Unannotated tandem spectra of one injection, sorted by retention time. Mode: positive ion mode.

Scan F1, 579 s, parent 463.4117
214.253  24.0, 242.279  35.6, 254.095  26.7, 463.417  100.0

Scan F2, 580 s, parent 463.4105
177.000  27.5, 242.280  39.0, 463.412  100.0

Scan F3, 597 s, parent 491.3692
249.069  21.6, 305.130  38.5, 306.132  20.9, 361.193  70.1, 413.267  30.3, 414.264  26.2, 417.254  37.4, 473.317  100.0, 474.322  35.8, 491.373  22.3

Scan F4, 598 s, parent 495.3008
95.086  1.2, 270.313  1.7, 306.138  1.2, 413.267  1.4, 414.273  1.6, 436.492  1.6, 495.300  100.0

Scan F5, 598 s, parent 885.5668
410.471  8.2, 411.475  4.3, 413.265  40.6, 414.266  8.7, 494.568  8.0, 495.301  100.0, 495.568  4.3, 496.304  31.0, 497.305  10.3

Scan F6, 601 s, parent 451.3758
226.254  12.3, 254.097  5.4, 254.284  12.5, 282.319  6.2, 413.266  13.2, 436.486  5.0, 451.375  100.0

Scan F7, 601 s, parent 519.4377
263.164  18.3, 451.363  14.2, 517.382  100.0, 519.436  76.1

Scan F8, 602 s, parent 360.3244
360.234  18.4, 360.324  100.0

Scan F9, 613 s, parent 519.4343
181.085  30.0, 270.317  28.0, 396.267  19.1, 517.277  18.3, 517.388  44.6, 519.439  100.0

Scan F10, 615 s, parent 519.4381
134.093  32.3, 270.315  36.0, 481.400  23.7, 517.388  35.7, 519.441  100.0

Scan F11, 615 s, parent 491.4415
471.793  57.7, 491.446  100.0

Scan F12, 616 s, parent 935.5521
465.235  6.9, 503.244  100.0, 504.249  45.7, 521.246  10.3, 589.263  7.6, 607.255  26.9, 608.252  11.7, 693.290  46.7, 694.295  18.5, 935.551  58.6

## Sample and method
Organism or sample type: Cyanobacteria
Acquired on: maXis
Data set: Cyanobacteria Plate 32 33 34
Keywords: cyanobacterial extracts
Accession: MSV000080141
